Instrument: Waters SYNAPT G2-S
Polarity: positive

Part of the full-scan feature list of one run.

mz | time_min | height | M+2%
217.122 | 2.49 | 6.4e2 | -
150.092 | 2.51 | 2.7e3 | -
178.086 | 2.51 | 2.6e3 | -
181.086 | 2.51 | 2.4e3 | -
369.152 | 2.51 | 2.1e3 | -
132.081 | 2.51 | 1.3e3 | -
224.092 | 2.51 | 9.4e2 | -
163.076 | 2.51 | 8.9e2 | -
249.148 | 2.51 | 6.3e2 | -
196.095 | 2.52 | 4.6e3 | -
309.180 | 2.52 | 1.5e3 | -
1035.224 | 2.52 | 8.0e2 | -
295.152 | 2.52 | 5.9e2 | -
373.146 | 2.54 | 7.5e3 | -
471.089 | 2.54 | 5.9e3 | -
190.122 | 2.54 | 5.6e3 | -
343.186 | 2.54 | 3.3e3 | -
156.066 | 2.54 | 2.7e3 | -
148.039 | 2.54 | 2.4e3 | -
166.123 | 2.54 | 2.2e3 | -
315.143 | 2.54 | 1.9e3 | -
431.097 | 2.54 | 1.0e3 | -
233.117 | 2.54 | 6.1e2 | -
372.237 | 2.54 | 5.3e2 | -
242.138 | 2.56 | 4.3e3 | -
385.147 | 2.56 | 2.8e3 | -
477.101 | 2.56 | 2.4e3 | -
192.102 | 2.56 | 1.7e3 | -
107.050 | 2.56 | 1.6e3 | -
139.112 | 2.56 | 1.6e3 | -
183.102 | 2.56 | 1.4e3 | -
224.128 | 2.57 | 2.3e3 | -
337.212 | 2.57 | 1.8e3 | -
240.159 | 2.57 | 1.1e3 | -
221.153 | 2.57 | 3.6e2 | -
270.079 | 2.59 | 6.7e3 | -
180.138 | 2.59 | 2.1e3 | -
191.070 | 2.59 | 1.7e3 | -
208.134 | 2.59 | 1.0e3 | -
120.081 | 2.59 | 7.1e2 | -
174.091 | 2.61 | 4.7e3 | -
233.092 | 2.63 | 6.1e3 | -
186.091 | 2.63 | 2.1e3 | -
195.113 | 2.63 | 2.0e3 | -
130.050 | 2.63 | 1.1e3 | -
201.113 | 2.63 | 9.0e2 | -
249.111 | 2.63 | 8.7e2 | -
206.081 | 2.64 | 7.4e3 | -
188.071 | 2.64 | 5.4e3 | -
371.130 | 2.64 | 4.1e3 | -
160.076 | 2.64 | 3.3e3 | -
207.065 | 2.64 | 2.6e3 | -
173.117 | 2.64 | 2.4e3 | -
118.065 | 2.64 | 1.7e3 | -
146.060 | 2.64 | 1.6e3 | -
266.136 | 2.66 | 5.7e3 | -
244.154 | 2.66 | 5.4e3 | -
123.117 | 2.66 | 5.1e3 | -
264.120 | 2.66 | 4.1e3 | -
221.128 | 2.66 | 2.6e3 | -
151.112 | 2.66 | 2.4e3 | -
167.107 | 2.66 | 2.0e3 | -
196.133 | 2.66 | 1.3e3 | -
229.121 | 2.66 | 5.6e2 | -
447.091 | 2.68 | 6.4e3 | -
280.094 | 2.68 | 5.8e2 | -
445.076 | 2.69 | 4.1e3 | -
173.132 | 2.69 | 2.6e3 | -
219.138 | 2.69 | 1.1e3 | -
293.042 | 2.69 | 1.0e3 | -
273.167 | 2.69 | 8.1e2 | -
287.146 | 2.72 | 3.1e3 | -
177.055 | 2.72 | 1.1e3 | -
205.123 | 2.72 | 6.0e2 | -
145.029 | 2.72 | 4.7e2 | -
137.096 | 2.72 | 4.3e2 | -
162.092 | 2.74 | 6.6e3 | -
161.108 | 2.74 | 1.8e3 | -
179.118 | 2.74 | 1.3e3 | -
165.128 | 2.74 | 6.0e2 | -
251.138 | 2.74 | 5.8e2 | -
186.091 | 2.76 | 2.6e3 | -
293.136 | 2.76 | 5.8e2 | -
346.222 | 2.77 | 4.4e3 | -
246.044 | 2.77 | 3.9e3 | -
385.146 | 2.77 | 2.5e3 | -
190.087 | 2.77 | 1.5e3 | -
169.122 | 2.77 | 1.4e3 | -
193.086 | 2.77 | 1.1e3 | -
209.116 | 2.77 | 8.5e2 | -
501.172 | 2.79 | 4.1e3 | -
463.087 | 2.79 | 2.8e3 | -
174.058 | 2.79 | 1.6e3 | -
287.056 | 2.79 | 1.3e3 | -
667.296 | 2.79 | 1.2e3 | -
207.100 | 2.79 | 9.8e2 | -
120.996 | 2.79 | 7.7e2 | -
175.148 | 2.81 | 4.7e3 | -
107.049 | 2.81 | 2.5e3 | -
159.080 | 2.81 | 1.7e3 | -
147.080 | 2.81 | 1.6e3 | -
517.145 | 2.81 | 8.7e2 | -
176.071 | 2.81 | 5.3e2 | -
285.075 | 2.83 | 2.6e3 | -
189.128 | 2.83 | 1.9e3 | -
423.163 | 2.83 | 1.8e3 | -
119.086 | 2.83 | 1.0e3 | -
159.117 | 2.83 | 4.1e2 | -
191.106 | 2.84 | 2.0e3 | -
237.149 | 2.84 | 1.4e3 | -
371.167 | 2.84 | 1.2e3 | -
177.128 | 2.84 | 6.8e2 | -
348.144 | 2.84 | 4.4e2 | -
194.081 | 2.84 | 4.3e2 | -
268.154 | 2.86 | 2.8e3 | -
151.112 | 2.86 | 1.3e3 | -
175.112 | 2.86 | 1.1e3 | -
429.209 | 2.86 | 1.0e3 | -
193.122 | 2.86 | 9.5e2 | -
178.087 | 2.86 | 6.3e2 | -
491.117 | 2.88 | 7.7e3 | -
275.091 | 2.88 | 7.2e3 | -
149.060 | 2.88 | 5.0e3 | -
331.125 | 2.88 | 2.0e3 | -
191.118 | 2.88 | 2.0e3 | -
197.117 | 2.88 | 1.9e3 | -
267.133 | 2.88 | 1.8e3 | -
249.148 | 2.88 | 1.2e3 | -
179.107 | 2.88 | 1.1e3 | -
371.205 | 2.88 | 1.1e3 | -
213.185 | 2.89 | 5.1e3 | -
121.065 | 2.89 | 2.3e3 | -
181.049 | 2.89 | 1.3e3 | -
447.091 | 2.91 | 7.3e3 | -
121.101 | 2.91 | 6.6e3 | -
195.174 | 2.91 | 6.1e3 | -
427.168 | 2.91 | 4.6e3 | -
389.216 | 2.91 | 3.4e3 | -
469.074 | 2.91 | 3.3e3 | -
387.162 | 2.91 | 2.9e3 | -
107.086 | 2.91 | 2.8e3 | -
135.117 | 2.91 | 2.1e3 | -
203.128 | 2.91 | 1.3e3 | -
235.167 | 2.91 | 1.3e3 | -
525.130 | 2.91 | 1.1e3 | -
149.133 | 2.91 | 1.0e3 | -
185.118 | 2.91 | 1.0e3 | -
109.102 | 2.91 | 9.6e2 | -
214.085 | 2.91 | 7.4e2 | -
157.122 | 2.91 | 6.7e2 | -
473.170 | 2.91 | 5.3e2 | -
153.055 | 2.93 | 8.3e2 | -
226.144 | 2.95 | 5.0e3 | -
221.117 | 2.96 | 5.2e2 | -
130.050 | 2.99 | 5.2e3 | -
151.075 | 2.99 | 2.5e3 | -
164.107 | 2.99 | 4.2e2 | -
266.138 | 3.01 | 4.8e3 | -
125.096 | 3.01 | 2.8e3 | -
191.143 | 3.01 | 2.1e3 | -
248.130 | 3.01 | 1.2e3 | -
269.172 | 3.01 | 6.2e2 | -
173.133 | 3.01 | 6.0e2 | -
265.106 | 3.01 | 5.7e2 | -
137.096 | 3.01 | 5.6e2 | -
231.137 | 3.01 | 5.4e2 | -
264.121 | 3.03 | 2.8e3 | -
167.107 | 3.03 | 2.2e3 | -
139.112 | 3.03 | 1.9e3 | -
351.017 | 3.03 | 4.6e2 | -
165.128 | 3.03 | 3.6e2 | -
251.162 | 3.04 | 3.2e3 | -
219.138 | 3.04 | 2.6e3 | -
209.153 | 3.04 | 1.2e3 | -
295.152 | 3.04 | 7.8e2 | -
385.186 | 3.04 | 5.8e2 | -
237.148 | 3.06 | 4.2e3 | -
211.169 | 3.06 | 7.1e2 | -
547.068 | 3.08 | 3.5e3 | -
413.213 | 3.09 | 7.8e2 | -
193.159 | 3.09 | 6.7e2 | -
667.297 | 3.11 | 2.7e3 | -
181.086 | 3.11 | 2.5e3 | -
244.028 | 3.11 | 1.4e3 | -
304.060 | 3.11 | 9.7e2 | -
302.196 | 3.11 | 5.4e2 | -
279.134 | 3.13 | 3.9e3 | -
471.088 | 3.13 | 1.3e3 | -
376.222 | 3.13 | 8.7e2 | -
237.123 | 3.15 | 6.9e3 | -
150.092 | 3.15 | 1.7e3 | -
276.126 | 3.15 | 9.5e2 | -
221.153 | 3.15 | 5.3e2 | -
226.144 | 3.16 | 5.2e3 | -
151.112 | 3.16 | 1.2e3 | -
311.144 | 3.16 | 8.5e2 | -
207.065 | 3.16 | 7.8e2 | -
346.168 | 3.16 | 5.6e2 | -
224.128 | 3.16 | 3.4e2 | -
419.133 | 3.18 | 5.9e3 | -
308.104 | 3.18 | 5.0e3 | -
123.044 | 3.18 | 4.5e3 | -
457.085 | 3.18 | 4.2e3 | -
107.049 | 3.18 | 3.0e3 | -
309.110 | 3.18 | 2.7e3 | -
365.102 | 3.18 | 2.4e3 | -
133.065 | 3.18 | 1.7e3 | -
147.044 | 3.18 | 1.5e3 | -
269.136 | 3.18 | 1.4e3 | -
1132.447 | 3.20 | 1.2e3 | -
165.127 | 3.20 | 1.0e3 | -
240.159 | 3.22 | 3.6e3 | -
260.125 | 3.22 | 2.4e3 | -
280.151 | 3.22 | 1.1e3 | -
147.117 | 3.22 | 9.8e2 | -
121.101 | 3.23 | 4.8e3 | -
135.117 | 3.23 | 2.6e3 | -
145.101 | 3.23 | 1.8e3 | -
191.143 | 3.23 | 1.7e3 | -
294.109 | 3.23 | 1.3e3 | -
119.086 | 3.23 | 1.1e3 | -
220.134 | 3.23 | 7.2e2 | -
287.055 | 3.26 | 7.2e3 | -
235.132 | 3.26 | 2.7e3 | -
106.065 | 3.26 | 2.6e3 | -
189.127 | 3.26 | 1.4e3 | -
207.138 | 3.26 | 1.3e3 | -
425.177 | 3.26 | 4.6e2 | -
161.096 | 3.26 | 3.8e2 | -
233.117 | 3.26 | 3.6e2 | -
266.138 | 3.28 | 2.8e3 | -
217.122 | 3.28 | 1.7e3 | -
118.065 | 3.28 | 3.5e2 | -
256.154 | 3.30 | 5.9e3 | -
412.141 | 3.30 | 4.1e3 | -
181.122 | 3.30 | 2.2e3 | -
331.081 | 3.30 | 2.1e3 | -
396.110 | 3.30 | 1.9e3 | -
149.096 | 3.30 | 1.2e3 | -
315.049 | 3.30 | 4.5e2 | -
325.084 | 3.30 | 3.4e2 | -
167.106 | 3.30 | 3.2e2 | -
257.081 | 3.30 | 3.0e2 | -
459.127 | 3.31 | 7.5e3 | -
477.102 | 3.31 | 2.6e3 | -
216.138 | 3.31 | 1.5e3 | -
253.143 | 3.31 | 6.2e2 | -
195.101 | 3.31 | 3.6e2 | -
249.149 | 3.31 | 2.9e2 | -
415.163 | 3.33 | 2.2e3 | -
227.059 | 3.33 | 2.1e3 | -
219.137 | 3.33 | 9.9e2 | -
211.093 | 3.33 | 9.9e2 | -
251.126 | 3.33 | 6.1e2 | -
133.065 | 3.33 | 5.4e2 | -
197.128 | 3.35 | 5.8e3 | -
261.121 | 3.35 | 3.2e3 | -
287.090 | 3.35 | 7.7e2 | -
859.190 | 3.35 | 4.7e2 | -
511.052 | 3.35 | 4.1e2 | -
271.059 | 3.36 | 3.5e3 | -
295.151 | 3.36 | 6.1e2 | -
265.143 | 3.36 | 5.4e2 | -
541.800 | 3.38 | 1.5e3 | -
358.221 | 3.40 | 6.9e2 | -
390.978 | 3.40 | 4.9e2 | -
177.055 | 3.40 | 4.6e2 | -
231.138 | 3.40 | 3.9e2 | -
293.137 | 3.42 | 2.7e3 | -
197.081 | 3.42 | 2.3e3 | -
504.206 | 3.42 | 1.6e3 | -
230.138 | 3.42 | 5.9e2 | -
357.004 | 3.42 | 3.8e2 | -
192.102 | 3.42 | 3.0e2 | -
130.065 | 3.43 | 2.6e3 | -
193.086 | 3.43 | 2.3e3 | -
165.092 | 3.43 | 1.2e3 | -
197.117 | 3.43 | 8.0e2 | -
227.070 | 3.43 | 5.9e2 | -
137.096 | 3.43 | 3.2e2 | -
238.105 | 3.45 | 5.5e3 | -
141.091 | 3.45 | 4.2e3 | -
170.117 | 3.45 | 2.0e3 | -
216.123 | 3.45 | 1.4e3 | -
229.122 | 3.45 | 1.2e3 | -
198.112 | 3.45 | 1.1e3 | -
413.995 | 3.45 | 6.8e2 | -
277.047 | 3.47 | 5.2e3 | -
293.020 | 3.47 | 5.8e2 | -
433.001 | 3.47 | 5.5e2 | -
234.148 | 3.48 | 5.5e3 | -
233.141 | 3.48 | 5.4e3 | -
209.117 | 3.48 | 4.5e3 | -
679.385 | 3.48 | 4.4e3 | -
235.133 | 3.48 | 2.7e3 | -
218.117 | 3.48 | 1.6e3 | -
186.091 | 3.48 | 1.4e3 | -
342.054 | 3.48 | 1.3e3 | -
168.102 | 3.48 | 1.2e3 | -
204.138 | 3.48 | 1.1e3 | -
144.081 | 3.48 | 1.1e3 | -
199.075 | 3.48 | 5.7e2 | -
152.062 | 3.48 | 3.2e2 | -
181.065 | 3.48 | 3.2e2 | -
106.065 | 3.50 | 1.9e3 | -
181.085 | 3.50 | 7.3e2 | -
163.075 | 3.50 | 3.7e2 | -
285.075 | 3.53 | 2.6e3 | -
385.182 | 3.53 | 1.3e3 | -
195.099 | 3.53 | 9.0e2 | -
109.101 | 3.53 | 8.4e2 | -
339.017 | 3.53 | 6.6e2 | -
408.186 | 3.53 | 3.2e2 | -
248.127 | 3.55 | 5.9e2 | -
374.253 | 3.55 | 4.6e2 | -
233.117 | 3.55 | 3.5e2 | -
256.154 | 3.56 | 6.4e3 | -
133.101 | 3.56 | 4.0e3 | -
211.169 | 3.56 | 3.6e3 | -
193.159 | 3.56 | 3.3e3 | -
541.093 | 3.56 | 2.4e3 | -
238.144 | 3.56 | 2.4e3 | -
425.154 | 3.56 | 2.3e3 | -
369.190 | 3.56 | 2.0e3 | -
278.136 | 3.56 | 1.9e3 | -
119.086 | 3.56 | 1.8e3 | -
163.112 | 3.56 | 1.4e3 | -
387.200 | 3.56 | 1.4e3 | -
344.197 | 3.56 | 1.3e3 | -
135.117 | 3.56 | 8.3e2 | -
179.106 | 3.60 | 2.3e3 | -
254.138 | 3.60 | 1.9e3 | -
207.065 | 3.60 | 6.6e2 | -
125.096 | 3.60 | 6.2e2 | -
372.237 | 3.62 | 3.1e3 | -
294.130 | 3.62 | 1.5e3 | -
268.153 | 3.62 | 1.3e3 | -
308.147 | 3.62 | 1.1e3 | -
175.112 | 3.62 | 4.7e2 | -
194.117 | 3.62 | 4.6e2 | -
226.143 | 3.62 | 4.0e2 | -
461.106 | 3.63 | 1.1e3 | -
264.125 | 3.63 | 3.8e2 | -
295.152 | 3.63 | 3.4e2 | -
888.422 | 3.65 | 5.6e2 | -
337.037 | 3.65 | 5.1e2 | -
513.138 | 3.67 | 7.6e2 | -
163.075 | 3.67 | 4.1e2 | -
136.922 | 3.67 | 3.6e2 | -
137.060 | 3.67 | 3.6e2 | -
182.117 | 3.68 | 4.6e2 | -
207.102 | 3.68 | 4.4e2 | -
240.159 | 3.68 | 3.9e2 | -
144.992 | 3.68 | 3.8e2 | -
239.139 | 3.70 | 4.1e3 | -
134.096 | 3.70 | 3.2e3 | -
221.128 | 3.70 | 1.9e3 | -
888.434 | 3.70 | 7.0e2 | -
145.101 | 3.70 | 5.0e2 | -
173.132 | 3.70 | 4.7e2 | -
176.107 | 3.72 | 2.2e3 | -
249.146 | 3.72 | 1.3e3 | -
148.112 | 3.72 | 1.3e3 | -
263.138 | 3.72 | 1.1e3 | -
153.127 | 3.74 | 7.1e3 | -
206.154 | 3.74 | 6.2e3 | -
195.138 | 3.74 | 5.3e3 | -
118.050 | 3.74 | 3.3e3 | -
133.101 | 3.74 | 3.0e3 | -
235.132 | 3.74 | 2.3e3 | -
159.117 | 3.74 | 2.0e3 | -
293.136 | 3.74 | 2.0e3 | -
224.164 | 3.74 | 1.9e3 | -
151.112 | 3.74 | 1.7e3 | -
182.081 | 3.74 | 1.4e3 | -
181.085 | 3.74 | 1.3e3 | -
135.080 | 3.74 | 1.2e3 | -
107.085 | 3.74 | 1.2e3 | -
267.121 | 3.74 | 1.2e3 | -
217.122 | 3.74 | 9.7e2 | -
189.127 | 3.74 | 9.1e2 | -
195.101 | 3.74 | 8.7e2 | -
675.248 | 3.74 | 7.4e2 | -
131.086 | 3.74 | 7.1e2 | -
253.142 | 3.74 | 6.9e2 | -
297.166 | 3.74 | 5.0e2 | -
118.065 | 3.74 | 4.8e2 | -
137.096 | 3.74 | 4.3e2 | -
221.153 | 3.74 | 3.6e2 | -
407.086 | 3.74 | 3.3e2 | -
109.065 | 3.74 | 2.7e2 | -
299.054 | 3.75 | 7.1e3 | -
210.110 | 3.75 | 2.3e3 | -
311.142 | 3.75 | 1.7e3 | -
226.075 | 3.75 | 1.6e3 | -
286.107 | 3.75 | 9.6e2 | -
295.152 | 3.75 | 5.5e2 | -
267.136 | 3.75 | 4.7e2 | -
205.122 | 3.75 | 3.8e2 | -
209.117 | 3.77 | 1.9e3 | -
